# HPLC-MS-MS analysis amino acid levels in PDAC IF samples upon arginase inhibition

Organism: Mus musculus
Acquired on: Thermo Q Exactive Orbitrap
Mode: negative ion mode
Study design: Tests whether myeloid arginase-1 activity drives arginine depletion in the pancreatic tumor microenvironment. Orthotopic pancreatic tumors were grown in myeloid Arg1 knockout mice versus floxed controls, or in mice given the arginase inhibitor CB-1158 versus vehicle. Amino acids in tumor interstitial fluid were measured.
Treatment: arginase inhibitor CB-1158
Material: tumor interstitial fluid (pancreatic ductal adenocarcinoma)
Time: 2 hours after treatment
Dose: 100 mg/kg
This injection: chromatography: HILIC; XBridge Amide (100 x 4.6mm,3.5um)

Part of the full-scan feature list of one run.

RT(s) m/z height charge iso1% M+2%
443 89.0246 1.6e9 1 4 -
443 162.9570 1.6e6 - - -
444 125.0011 1.3e7 1 3 34
444 88.6350 2.9e6 - - -
444 197.8079 1.0e6 - - -
444 195.8109 8.6e5 - - -
446 179.0561 1.2e7 1 5 -
446 201.0383 3.9e6 1 5 -
446 89.4166 3.0e6 - - -
446 130.0509 2.8e6 1 6 -
446 146.9830 2.1e6 - - -
446 88.6332 1.2e6 - - -
446 71.0139 1.0e6 - - -
447 89.0246 1.6e9 1 4 1
447 187.0420 6.0e7 1 6 4
447 186.0456 1.5e7 1 8 23
447 217.0119 3.5e6 1 8 7
447 89.4170 2.0e6 - - -
450 89.0219 8.9e6 - - -
450 103.0399 8.3e6 1 4 -
450 89.1126 2.7e6 - - -
450 89.0346 2.4e6 - - -
450 88.9954 2.0e6 - - -
450 89.0143 1.7e6 - - -
450 88.9367 1.4e6 - - -
450 241.0846 1.4e6 1 10 -
451 199.0378 8.3e6 1 6 18
451 89.4179 3.1e6 - - -
451 88.6342 3.0e6 - - -
451 253.0927 1.5e6 - - -
451 157.0117 1.1e6 - - -
451 80.9752 9.5e5 - - -
451 115.0207 9.4e5 - - -
451 172.9857 8.2e5 - - -
452 89.0473 3.8e6 - - -
454 209.0667 1.7e6 1 8 -
454 89.0353 1.3e6 - - -
454 91.0037 1.3e6 - - -
454 160.0615 9.9e5 - - -
455 223.0822 1.4e6 1 10 -
